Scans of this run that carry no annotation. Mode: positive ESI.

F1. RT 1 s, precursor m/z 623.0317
289.930	5.1
331.944	11.0
351.949	8.8
353.945	4.7
373.956	4.1
393.963	17.4
395.958	4.4
413.969	12.5
415.966	13.1
455.981	18.6
457.977	6.0
475.989	22.1
477.984	29.8
478.984	4.8
540.004	90.7
541.008	9.4
558.016	28.2
623.032	100.0

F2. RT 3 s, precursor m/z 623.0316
329.949	4.1
331.942	7.8
351.949	7.9
353.947	4.0
393.962	15.1
413.969	11.5
415.966	8.3
455.982	16.5
457.977	4.5
475.990	18.6
477.985	29.8
540.003	84.9
541.007	8.9
558.016	24.4
623.032	100.0

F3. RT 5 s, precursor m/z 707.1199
86.066	100.0
602.018	5.4
622.027	50.3
644.010	60.6
645.018	10.3

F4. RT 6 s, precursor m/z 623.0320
125.965	4.3
289.931	4.3
290.914	4.9
331.943	8.9
351.951	6.7
373.955	4.7
393.962	18.5
413.970	12.9
415.967	10.5
455.981	15.5
457.977	4.5
475.990	18.6
477.985	33.3
540.004	83.2
541.007	10.0
558.015	26.0
623.032	100.0

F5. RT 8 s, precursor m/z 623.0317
289.931	6.4
331.944	8.5
333.939	4.3
351.950	6.6
393.961	18.9
395.960	4.3
413.971	9.4
415.964	13.8
455.982	19.9
457.980	5.1
475.989	17.6
477.985	31.9
478.986	4.2
540.005	82.8
541.004	7.4
558.016	29.6
623.032	100.0

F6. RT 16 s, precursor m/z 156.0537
66.002	3.7
68.017	5.4
72.048	2.8
81.013	7.0
82.022	15.9
83.029	46.6
93.015	36.1
95.031	37.3
110.043	100.0
111.030	3.1
111.044	6.9

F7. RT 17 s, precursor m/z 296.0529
70.033	2.2
71.041	2.2
84.013	2.1
86.066	19.4
104.079	100.0
105.083	5.6
116.043	12.4
118.062	2.4
130.025	6.6
131.027	2.5
134.036	3.1
147.053	3.1
148.038	2.0
148.053	2.3
152.047	5.9
161.972	6.9
236.975	25.8
237.975	2.5
296.055	10.1

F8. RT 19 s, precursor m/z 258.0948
71.040	2.7
86.066	28.4
98.955	16.1
104.079	69.1
105.082	2.9
124.013	57.9
124.974	100.0
125.016	2.6
166.040	14.5
184.053	55.7
258.094	5.1

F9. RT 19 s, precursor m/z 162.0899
70.035	13.6
84.013	14.1
84.998	66.4
98.030	57.5
102.062	100.0
103.011	95.3
103.066	9.9
104.015	4.7
117.030	3.9
144.057	4.6
162.090	93.5

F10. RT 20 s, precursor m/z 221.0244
84.014	37.3
86.030	11.0
87.992	10.0
96.015	15.2
97.001	14.7
98.031	9.6
100.962	7.3
104.079	8.2
109.002	12.4
110.033	6.8
114.026	8.4
126.029	28.2
128.958	7.6
130.973	6.7
138.030	100.0
139.035	7.5
144.041	32.8
145.045	14.0
151.099	6.8
156.042	6.8
162.033	7.7
186.056	9.9

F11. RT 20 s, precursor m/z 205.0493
70.000	4.6
70.033	6.1
81.004	5.1
84.014	20.9
84.050	10.4
84.998	100.0
86.000	8.7
86.066	21.9
87.013	3.8
96.016	11.2
98.032	12.3
112.047	5.9
116.044	10.6
118.059	10.0
120.039	7.7
126.027	6.1
138.029	25.8
140.046	6.6
144.043	9.8
144.077	14.7
158.108	4.1
205.049	13.7

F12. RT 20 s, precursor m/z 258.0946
84.014	3.7
86.066	15.7
98.955	10.9
104.078	46.7
124.013	100.0
124.974	72.6
125.016	7.8
130.024	7.2
166.041	13.0
184.053	41.2
258.095	2.9

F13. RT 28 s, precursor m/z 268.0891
98.945	7.3
105.040	5.8
110.045	3.9
116.959	4.1
119.007	3.8
130.978	4.0
136.036	100.0
137.020	52.9
152.035	11.6
153.028	4.1
153.993	5.1
154.987	3.4
160.991	4.5
167.064	3.8
172.993	3.5
207.060	5.3
221.017	3.8

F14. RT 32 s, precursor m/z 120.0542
77.007	37.1
79.025	6.7
91.025	32.2
92.030	4.5
93.040	6.8
95.021	20.6
99.922	4.3
103.026	100.0
104.029	7.7
105.017	38.9
105.041	4.9
118.040	8.0
120.056	12.1

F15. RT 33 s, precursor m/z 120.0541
77.007	71.8
78.014	4.9
91.024	42.2
92.028	4.4
93.037	4.4
95.021	17.6
96.023	8.3
102.017	9.0
103.025	100.0
104.028	14.7
105.017	44.2
105.038	2.7
118.038	14.9
120.055	17.1

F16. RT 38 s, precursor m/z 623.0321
289.931	6.0
329.949	4.0
331.943	11.5
351.949	8.5
393.961	17.7
413.970	13.3
415.966	12.4
455.982	11.4
457.981	4.3
475.990	23.3
477.985	29.6
540.003	83.3
541.007	7.6
558.015	30.8
623.032	100.0

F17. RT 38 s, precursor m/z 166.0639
77.007	6.4
79.024	4.0
81.038	3.2
84.930	15.6
91.023	12.7
93.040	10.6
94.039	3.4
103.026	100.0
104.031	3.6
105.040	4.0
109.050	2.8
120.054	99.0
121.057	11.8

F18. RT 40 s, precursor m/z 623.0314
289.931	7.6
311.933	4.6
331.943	11.9
333.938	4.2
351.949	7.9
353.945	4.4
373.956	4.7
393.964	20.3
395.959	5.0
413.971	13.4
415.967	11.5
416.957	4.3
455.980	17.5
475.990	23.2
477.983	37.9
540.003	96.2
541.008	8.6
558.013	28.7
623.032	100.0

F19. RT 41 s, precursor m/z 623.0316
289.932	6.0
331.943	11.0
351.950	8.5
353.943	3.9
393.961	17.9
413.970	11.1
415.963	11.1
455.984	16.2
457.979	6.7
475.989	15.6
477.985	32.2
540.004	88.1
541.007	9.7
558.015	25.9
623.032	100.0

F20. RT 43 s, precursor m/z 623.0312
289.928	5.5
290.914	4.6
311.935	5.3
331.944	11.9
351.950	7.6
393.963	18.7
413.969	15.0
415.966	14.3
455.981	18.9
457.979	7.9
475.986	21.6
477.984	39.8
540.004	88.8
541.009	8.8
558.015	33.1
623.032	100.0

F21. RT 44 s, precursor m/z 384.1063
136.036	11.0
162.055	29.8
163.057	2.9
188.036	22.8
189.036	2.8
192.031	17.7
206.049	12.1
216.033	3.4
234.044	17.2
252.056	100.0
253.059	8.3
384.104	2.6

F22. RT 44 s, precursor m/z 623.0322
269.923	4.2
289.929	5.8
290.914	4.6
291.927	5.5
331.944	10.3
351.950	6.6
393.962	18.0
413.969	10.7
415.966	12.1
455.981	16.8
457.978	6.6
475.989	17.8
477.984	34.4
540.003	88.7
541.005	11.1
558.013	30.1
559.019	4.5
623.031	100.0

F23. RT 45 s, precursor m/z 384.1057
136.036	19.2
137.017	3.8
140.043	6.2
147.025	3.7
162.054	17.6
188.033	15.8
192.032	15.6
206.048	19.4
234.045	18.3
235.054	3.9
252.056	100.0
253.058	9.0
254.058	4.6
265.078	3.4
301.107	4.2
322.157	3.4
384.105	3.5

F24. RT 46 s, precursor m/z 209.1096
149.084	100.0
150.086	7.8
163.100	4.8
191.098	14.5
209.111	10.1

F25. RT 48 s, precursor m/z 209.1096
149.083	100.0
150.086	7.8
163.100	2.6
191.098	18.3
209.109	13.1

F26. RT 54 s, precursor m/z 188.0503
91.025	16.1
115.027	36.7
116.033	8.4
117.030	19.0
118.038	100.0
119.042	5.3
128.023	4.3
141.032	2.5
142.041	13.6
143.049	78.2
144.056	28.1
145.040	2.4
145.060	2.3
146.036	35.1
147.038	3.1
155.038	4.4
170.039	11.2

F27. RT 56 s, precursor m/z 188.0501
91.025	20.8
103.026	2.1
115.027	43.0
116.032	8.0
117.032	20.8
118.038	100.0
119.042	7.6
127.028	2.2
128.030	2.3
142.040	30.0
143.048	71.0
144.056	19.3
145.060	3.7
146.036	32.2
147.038	3.8
155.036	4.8
170.038	8.1

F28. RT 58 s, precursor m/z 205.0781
91.023	5.4
104.023	3.9
105.041	3.9
115.028	9.8
116.029	4.1
117.031	10.6
118.038	100.0
119.041	8.1
130.040	19.9
132.018	10.9
132.056	22.6
142.041	10.2
143.048	38.8
144.057	33.4
146.036	83.0
147.040	6.0
155.037	5.0
159.070	9.7
160.016	6.0
170.037	8.7
178.027	8.7
188.049	8.6

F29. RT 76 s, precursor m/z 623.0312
125.965	3.7
289.931	4.4
290.915	4.3
329.948	3.7
331.943	8.7
351.951	6.9
393.963	15.5
413.969	11.7
415.967	10.8
455.981	15.5
457.979	4.1
475.988	18.2
477.986	33.2
540.003	84.0
541.008	9.9
558.013	27.5
623.031	100.0

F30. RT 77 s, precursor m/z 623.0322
289.930	4.3
331.943	11.0
351.951	8.5
353.945	4.6
393.961	15.9
395.961	4.9
413.970	9.2
415.967	13.2
455.982	13.7
475.988	16.2
477.984	34.1
540.003	83.0
541.006	9.4
558.014	23.8
623.032	100.0

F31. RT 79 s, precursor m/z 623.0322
290.913	4.4
291.926	4.4
331.942	10.3
351.949	8.1
393.961	16.6
413.968	10.8
415.965	10.3
455.981	13.7
457.979	6.1
475.989	18.7
477.985	33.6
540.003	90.7
541.007	9.8
558.015	26.1
623.032	100.0

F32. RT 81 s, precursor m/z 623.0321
269.923	5.2
331.944	7.3
333.941	4.0
351.951	7.4
353.948	4.8
393.964	16.5
413.969	10.7
415.967	10.5
455.981	14.7
457.976	5.0
475.988	16.4
477.984	33.0
540.003	85.1
541.009	8.5
558.014	31.9
623.032	100.0

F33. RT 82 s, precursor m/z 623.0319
269.922	4.4
289.932	4.6
331.945	7.5
351.950	7.2
353.945	4.4
393.963	21.9
413.970	11.2
415.963	9.2
455.983	15.4
457.979	4.6
475.989	14.9
477.984	28.5
540.003	85.1
541.008	7.8
558.014	25.2
623.032	100.0

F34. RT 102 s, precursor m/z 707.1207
86.066	100.0
134.976	4.9
602.023	4.8
622.029	35.2
623.023	4.9
644.011	48.8
645.011	22.1

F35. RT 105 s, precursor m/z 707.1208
84.053	6.1
86.066	100.0
87.067	5.8
88.082	6.8
602.018	7.2
622.028	32.3
644.012	69.5
645.012	15.1

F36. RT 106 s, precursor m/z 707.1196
86.066	100.0
87.069	7.8
540.000	5.0
602.025	6.4
622.029	16.8
623.019	6.4
639.977	5.5
644.010	65.3
645.011	14.7

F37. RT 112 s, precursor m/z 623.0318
289.929	4.1
331.943	8.6
351.950	5.8
373.956	4.8
393.962	18.9
413.968	11.8
415.965	11.2
416.956	4.0
455.981	12.2
475.989	21.0
477.985	26.5
478.983	4.0
540.003	91.6
541.006	8.6
558.015	24.0
623.031	100.0

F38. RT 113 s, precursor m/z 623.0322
289.928	6.1
331.944	11.1
351.951	7.4
393.964	13.6
413.967	7.4
415.966	8.8
455.981	12.1
457.978	4.7
475.986	14.9
477.985	27.1
540.003	82.0
541.007	8.4
558.014	26.0
559.018	3.7
623.031	100.0

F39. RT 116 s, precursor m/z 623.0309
331.941	8.7
351.951	6.8
353.947	3.9
393.963	18.3
413.968	12.9
415.963	12.6
455.981	16.3
475.987	16.5
477.985	28.3
478.986	4.5
540.003	78.3
541.005	9.2
558.013	24.9
623.031	100.0

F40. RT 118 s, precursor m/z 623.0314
269.920	4.7
289.927	4.7
331.941	8.1
351.950	6.6
393.963	15.5
413.970	11.1
415.964	10.4
455.983	13.5
457.974	5.2
475.991	17.1
477.982	29.1
540.003	82.1
541.006	10.2
558.017	27.1
623.031	100.0

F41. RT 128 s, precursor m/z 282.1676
109.074	5.8
110.044	12.6
119.060	4.6
131.057	5.4
189.068	4.5
209.143	5.2
218.149	4.4
221.146	8.5
236.160	100.0
237.161	13.6
282.169	4.2

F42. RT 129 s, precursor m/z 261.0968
105.041	17.5
128.038	10.8
129.043	22.3
130.975	11.0
131.059	21.9
141.046	10.1
143.062	13.6
144.068	39.2
145.077	9.7
154.054	26.5
157.078	15.3
159.060	13.4
159.094	52.0
169.078	40.4
170.080	10.6
172.066	9.7
173.074	25.2
185.079	10.8
187.091	100.0
188.093	10.1
197.075	39.4
215.089	25.9

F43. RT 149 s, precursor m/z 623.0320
289.929	6.1
290.913	4.0
291.924	4.8
331.941	9.1
351.950	7.2
393.962	14.4
413.971	10.8
415.966	13.2
455.980	14.6
475.987	15.7
477.984	32.6
540.004	82.3
541.004	7.9
558.015	28.6
623.032	100.0

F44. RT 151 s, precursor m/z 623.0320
289.932	4.6
331.942	10.0
351.947	6.0
373.956	4.6
393.963	16.8
395.958	4.2
413.970	13.5
415.964	8.9
455.980	17.0
457.981	5.1
475.988	18.8
477.983	32.9
540.003	87.5
541.006	8.5
558.016	26.1
623.032	100.0

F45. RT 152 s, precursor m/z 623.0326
231.087	4.4
259.081	4.9
287.934	4.1
289.933	6.0
290.913	4.0
331.945	9.2
351.949	5.7
393.962	19.7
413.969	11.6
415.965	9.7
455.982	13.9
457.979	5.7
475.990	20.4
477.984	31.3
478.982	5.0
540.003	88.4
541.005	10.4
558.014	26.7
623.033	100.0

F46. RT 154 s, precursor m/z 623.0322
289.928	5.4
331.941	7.6
351.950	6.0
353.946	4.2
393.962	16.9
413.971	10.8
415.966	11.3
455.981	13.7
457.978	4.5
475.989	17.2
477.986	31.6
478.984	4.7
540.005	88.8
541.002	10.4
558.017	31.2
623.032	100.0

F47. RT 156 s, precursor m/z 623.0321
289.928	4.2
331.943	12.2
351.950	5.2
353.946	4.9
393.960	16.2
413.971	9.8
415.967	11.4
455.981	16.1
457.981	5.8
475.987	19.5
477.984	29.9
540.004	85.7
541.006	10.2
558.014	27.5
623.031	100.0

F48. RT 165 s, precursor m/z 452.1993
84.013	12.9
99.026	36.1
112.011	12.8
127.024	9.1
127.087	8.3
130.024	52.4
136.014	9.5
145.036	100.0
153.043	19.1
159.062	8.2
177.011	52.0
177.995	25.1
181.039	30.1
185.078	7.9
195.023	26.8
199.051	43.5
200.049	8.6
211.055	11.1
231.025	8.0
245.092	27.7
274.090	9.1
288.052	15.7

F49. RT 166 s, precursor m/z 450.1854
91.986	8.1
99.026	27.7
130.023	41.4
140.043	7.0
145.037	43.1
153.045	6.8
153.100	4.8
177.011	54.2
177.998	11.6
185.077	31.4
195.023	20.9
199.052	22.6
211.052	8.6
216.057	15.2
245.092	100.0
246.092	8.8
256.076	6.4
267.090	33.8
277.106	9.2
306.060	6.2
306.116	7.3
433.176	7.3

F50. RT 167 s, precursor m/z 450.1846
91.988	7.4
99.027	48.6
127.004	9.9
130.024	64.5
140.044	8.6
145.038	65.0
153.042	18.7
177.011	53.9
177.994	29.0
185.078	39.6
186.084	10.5
195.024	11.3
199.050	34.1
199.097	7.2
216.055	20.9
231.027	13.7
245.092	100.0
267.088	21.8
277.109	15.3
288.050	9.3
289.084	7.4
305.099	8.6

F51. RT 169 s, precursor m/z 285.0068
65.007	3.9
92.020	79.7
93.023	7.4
108.016	100.0
109.020	4.4
110.032	4.2
129.990	12.7
155.988	91.9
156.991	4.2
157.987	2.7

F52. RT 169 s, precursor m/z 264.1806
95.032	3.0
95.059	4.2
98.949	4.5
106.037	3.1
108.052	3.1
117.042	3.2
119.059	6.1
120.058	3.1
129.046	3.8
135.092	3.5
156.070	7.7
157.075	3.6
162.101	3.0
163.979	2.7
165.092	2.9
170.086	3.5
173.065	3.2
173.109	4.0
176.123	12.3
203.129	3.4
264.181	100.0

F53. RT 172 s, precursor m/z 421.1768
95.032	5.7
129.074	5.4
157.075	6.7
159.092	5.7
169.113	5.5
173.021	18.7
213.111	6.0
271.116	13.3
289.130	7.0
322.188	8.1
340.190	11.0
357.174	5.5
377.187	7.0
403.200	5.7
421.176	100.0

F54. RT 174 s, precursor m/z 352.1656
86.066	5.6
119.058	2.9
157.077	3.0
161.111	2.4
173.112	3.3
180.044	4.3
185.110	5.1
189.106	7.2
213.108	6.1
231.119	3.8
245.123	3.5
254.139	2.4
269.073	2.9
272.153	10.2
287.084	6.2
290.160	8.2
304.144	2.2
305.094	5.0
315.080	2.7
322.153	5.6
334.153	5.2
352.165	100.0

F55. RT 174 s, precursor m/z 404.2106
95.030	7.5
140.043	15.8
185.114	4.1
190.077	5.8
203.123	4.7
213.111	8.4
218.075	4.0
230.135	7.0
231.120	5.3
242.141	7.0
312.194	5.2
322.179	24.5
323.185	8.4
324.195	73.2
325.199	21.2
340.191	100.0
341.195	20.4
342.206	31.4
343.211	7.2
368.188	6.2
386.198	43.9
387.201	9.5

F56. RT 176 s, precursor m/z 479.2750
99.028	25.1
112.012	5.3
130.025	39.9
131.020	5.9
136.012	8.9
145.036	73.9
149.016	10.2
153.044	11.1
177.012	100.0
177.997	8.2
178.013	9.0
179.007	5.5
181.038	9.2
195.023	10.0
199.052	22.3
231.027	8.2
239.053	5.6
248.117	12.4
256.075	7.3
288.051	21.8
290.162	9.2
306.060	8.3

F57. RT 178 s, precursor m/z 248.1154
88.974	6.2
91.022	4.8
97.072	4.8
105.042	10.1
107.057	8.2
109.075	11.8
119.059	5.9
121.999	4.9
127.086	13.5
131.060	19.0
142.052	4.6
143.063	7.1
145.078	11.7
156.069	9.1
157.078	7.2
159.061	100.0
161.059	5.4
161.109	6.2
171.095	9.1
173.112	7.1
187.131	7.6
217.104	5.4

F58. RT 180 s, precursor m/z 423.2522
114.075	10.4
230.136	17.2
232.152	6.8
242.136	6.6
281.187	6.0
282.170	6.0
283.200	8.4
284.189	16.7
302.199	14.0
325.181	7.0
326.212	15.2
327.198	20.5
328.183	13.5
329.180	10.9
343.241	7.9
346.193	14.3
361.250	20.8
370.206	8.5
387.220	9.0
405.241	52.8
406.245	15.0
423.255	100.0

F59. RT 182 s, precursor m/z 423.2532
230.135	16.9
231.142	7.8
282.172	9.1
284.185	17.2
288.183	8.7
289.186	7.0
325.172	10.6
327.193	24.0
328.181	21.7
340.190	8.5
341.196	6.5
346.186	15.5
356.178	6.5
357.191	14.1
359.190	6.5
370.201	12.4
387.230	8.2
404.285	10.1
405.243	100.0
406.247	32.4
421.176	9.8
423.251	44.8

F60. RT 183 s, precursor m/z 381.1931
84.014	19.2
121.038	17.7
130.024	100.0
131.027	5.6
131.059	12.9
145.077	5.6
147.053	51.6
156.071	7.7
161.109	7.8
171.094	47.2
172.098	7.9
173.110	10.1
175.090	14.0
189.107	39.6
199.092	6.7
217.104	48.0
218.107	6.7
235.116	18.2
252.142	8.4
335.186	7.7
346.155	11.1
381.192	24.5

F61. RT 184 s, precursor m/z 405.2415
151.024	4.6
169.035	5.9
213.108	8.2
230.137	22.4
242.139	9.3
243.141	4.3
282.172	6.0
284.187	15.7
302.196	4.2
324.200	8.2
325.187	7.1
326.205	5.2
327.196	37.5
328.179	47.3
329.186	6.3
340.192	5.2
346.194	6.6
370.200	14.8
371.201	4.2
387.230	14.0
403.174	4.3
405.241	100.0

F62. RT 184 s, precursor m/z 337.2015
105.040	16.4
121.038	28.5
123.090	15.7
131.059	18.6
143.061	15.0
156.071	37.5
157.077	13.5
158.081	13.0
168.043	38.4
171.095	100.0
173.111	28.8
175.092	16.8
179.047	12.4
189.109	26.4
196.041	12.4
199.089	17.1
217.102	50.0
228.156	12.5
235.114	20.3
246.171	17.1
256.151	25.0
274.166	49.6

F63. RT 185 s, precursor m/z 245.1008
128.036	20.8
129.043	15.5
131.060	5.3
141.045	19.7
142.053	24.1
143.061	53.1
144.065	4.8
155.062	10.2
156.070	70.0
157.042	5.9
157.076	14.0
166.055	6.0
169.043	5.1
170.050	16.8
171.058	6.0
171.095	50.0
172.099	5.7
181.080	9.4
184.067	15.4
199.092	100.0
200.096	12.1
245.101	7.9

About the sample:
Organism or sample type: Lactarius luculentus var. laetus
MS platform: impact HD
Setting: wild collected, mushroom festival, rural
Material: mushroom fruiting body tissue
Extract: methanol
Dataset: Mount Pisgah Mushrooms 2019 Samples
